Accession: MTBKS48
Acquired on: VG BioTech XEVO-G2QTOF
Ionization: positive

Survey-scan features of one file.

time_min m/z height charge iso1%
1.92 470.107 2.9e3 1 47
1.92 166.072 1.6e3 - -
1.92 424.065 1.7e3 1 35
1.93 127.039 1.5e3 - -
1.93 145.050 1.8e3 - -
1.93 241.154 1.5e3 - -
1.93 163.060 1.1e3 - -
1.94 121.065 6.6e3 - -
1.94 138.091 1.8e3 1 9
1.95 268.104 8.3e3 1 16
1.95 136.062 3.9e3 - -
1.99 241.157 1.1e3 - -
2.00 152.057 1.9e3 - -
2.00 147.048 1.1e3 - -
2.00 372.114 1.7e3 - -
2.01 210.062 3.3e3 1 16
2.02 86.097 2.8e3 - -
2.02 160.079 1.1e3 - -
2.02 132.102 1.2e4 - -
2.08 180.089 5.9e3 - -
2.11 254.161 2.4e3 - -
2.12 124.040 6.5e3 - -
2.14 308.100 2.8e3 - -
2.15 306.101 3.4e4 1 17
2.15 144.048 9.3e3 1 16
2.15 178.126 1.3e3 - -
2.19 186.957 1.2e3 - -
2.20 271.076 1.1e3 - -
2.24 180.066 3.2e3 - -
2.25 226.072 1.1e4 1 12
2.25 209.045 4.0e3 - -
2.25 164.071 2.8e3 1 15
2.26 210.077 5.9e3 - -
2.26 192.066 1.1e3 - -
2.27 173.024 1.4e3 2 20
2.27 147.067 1.5e3 - -
2.28 147.048 2.1e3 - -
2.28 146.064 1.5e4 - -
2.29 129.037 3.4e3 - -
2.29 101.042 1.2e3 - -
2.29 262.990 1.1e3 - -
2.30 262.994 1.1e3 - -
2.32 138.055 1.8e3 - -
2.32 407.157 3.1e3 1 22
2.32 291.087 1.2e3 - -
2.32 306.041 1.4e3 - -
2.33 204.082 2.1e3 - -
2.35 190.126 1.7e3 - -
2.35 236.132 1.9e3 - -
2.37 149.060 2.2e3 - -
2.37 166.087 3.5e4 1 13
2.38 120.081 4.1e4 1 10
2.38 131.050 3.3e3 - -
2.38 454.172 1.2e3 - -
2.38 103.054 1.2e3 - -
2.42 240.051 1.5e4 1 12
2.42 124.039 1.1e3 - -
2.43 252.074 1.6e3 1 14
2.43 384.116 3.5e3 1 23
2.43 158.082 3.7e3 - -
2.46 178.090 2.7e3 1 13
2.46 223.055 1.1e3 - -
2.46 161.063 2.0e3 - -
2.47 127.039 3.7e3 - -
2.47 109.029 1.3e3 - -
2.47 231.051 3.4e3 - -
2.47 333.060 2.1e3 1 14
2.48 219.135 1.4e3 - -
2.48 439.221 1.2e3 1 33
2.48 317.085 1.1e3 - -
2.51 220.119 5.3e3 - -
2.51 202.108 1.5e3 - -
2.54 206.046 1.4e3 - -
2.55 192.143 9.0e3 - -
2.56 193.146 1.1e3 - -
2.57 210.077 1.0e3 2 37
2.58 437.156 2.0e3 1 23
2.61 392.102 9.5e3 1 19
2.63 130.066 2.1e3 - -
2.64 188.111 1.8e3 - -
2.64 238.094 3.3e3 1 12
2.68 186.957 1.0e3 - -
2.71 298.097 4.2e3 - -
2.72 485.120 3.7e3 - -
2.72 136.062 1.5e3 - -
2.75 229.155 1.1e3 - -
2.78 250.148 1.7e3 - -
2.79 204.142 1.4e3 - -
2.81 160.079 4.9e3 - -
2.82 158.962 2.4e3 1 6
2.84 188.071 2.0e4 1 16
2.84 205.098 7.2e3 1 18
2.84 146.060 1.8e3 1 11
2.85 342.107 1.4e3 - -
2.88 162.041 4.1e3 - -
2.88 114.038 1.4e3 1 13
2.88 180.052 8.1e3 - -
2.88 132.048 3.9e3 1 7
2.88 324.095 1.9e3 1 21
2.88 395.016 1.4e3 1 28
2.89 342.104 3.6e3 1 17
2.91 191.034 2.8e3 1 12
2.91 157.050 1.5e3 - -
2.92 131.050 1.8e3 - -
2.95 158.082 1.3e3 - -
2.99 158.962 2.1e3 - -
3.00 179.110 1.0e3 - -
3.05 225.076 1.2e3 1 15
3.05 175.039 1.2e3 - -
3.06 138.128 1.4e3 - -
3.06 415.160 1.3e3 - -
3.06 254.106 2.9e3 - -
3.06 202.126 8.3e3 1 14
3.06 185.121 1.3e3 - -
3.07 252.109 2.4e4 1 14
3.07 184.116 3.6e3 - -
3.07 414.161 8.5e3 1 23
3.07 381.144 1.3e3 - -
3.07 381.139 1.1e3 - -
3.08 277.166 2.5e3 1 20
3.08 235.076 1.2e3 - -
3.09 249.087 1.0e3 - -
3.10 209.056 1.4e3 - -
3.10 235.077 1.2e3 1 9
3.10 369.112 4.8e3 1 25
3.11 207.060 2.4e4 1 14
3.11 130.065 7.2e3 - -
3.12 422.023 1.0e3 - -
3.12 209.054 1.0e3 - -
3.12 611.161 1.1e3 1 25
3.13 757.223 1.0e3 1 31
3.15 582.185 1.3e3 1 29
3.17 130.159 2.0e3 - -
3.22 186.957 1.1e3 - -
3.25 369.119 1.5e3 1 31
3.25 422.145 1.2e3 1 16
3.26 158.962 2.1e3 1 14
3.26 741.242 1.9e3 - -
3.27 422.140 1.3e3 - -
3.27 353.137 1.7e3 - -
3.27 410.110 2.7e3 - -
3.28 433.115 1.3e4 1 25
3.28 741.227 1.2e4 1 41
3.29 595.169 1.3e4 1 32
3.35 293.117 1.2e3 - -
3.36 369.119 1.1e3 - -
3.36 386.122 1.1e3 - -
3.37 207.066 7.3e4 1 14
3.37 440.040 1.7e3 - -
3.37 225.077 1.6e4 1 14
3.37 175.040 8.1e3 1 15
3.38 425.085 1.9e3 1 19
3.38 441.047 1.7e3 - -
3.38 224.069 3.7e3 - -
3.38 147.044 1.7e3 - -
3.43 207.138 1.4e3 - -
3.44 193.126 5.0e3 1 10
3.46 174.095 1.7e3 - -
3.46 611.166 1.5e3 - -
3.47 449.108 1.4e3 - -
3.47 611.159 1.7e3 - -
3.48 207.066 1.3e4 1 12
3.48 175.039 1.5e3 1 15
3.49 225.076 2.7e3 1 20
3.49 399.125 1.1e3 - -
3.52 238.072 2.0e3 - -
3.52 399.122 3.7e3 1 25
3.52 237.069 1.2e4 - -
3.53 160.076 1.1e4 1 15
3.54 354.119 1.0e3 - -
3.54 207.138 8.3e3 1 15
3.55 208.142 1.4e3 - -
3.55 189.127 1.2e3 1 15
3.56 209.154 1.1e3 - -
3.56 1344.349 1.8e3 - -
3.56 233.084 1.7e3 - -
3.56 1343.370 1.2e3 - -
3.56 303.050 1.1e3 - -
3.58 1343.346 2.6e3 - -
3.58 492.149 3.1e3 - -
3.60 1343.335 1.6e3 - -
3.60 339.107 1.2e3 - -
3.60 145.053 1.5e3 - -
3.61 160.076 5.5e3 1 15
3.63 235.181 6.2e4 1 18
3.64 207.066 7.3e3 - -
3.64 354.118 2.2e3 - -
3.64 208.070 1.3e3 1 13
3.67 325.056 1.6e3 - -
3.69 172.097 8.8e3 1 12
3.70 287.055 1.8e3 - -
3.70 433.113 1.6e4 1 25
3.70 595.166 1.8e4 1 32
3.71 449.111 1.1e3 - -
3.72 235.179 1.2e3 - -
3.73 162.055 1.2e3 - -
3.73 443.300 1.2e3 - -
3.74 443.295 1.5e3 - -
3.75 449.107 3.9e3 1 27
3.76 625.175 1.6e3 - -
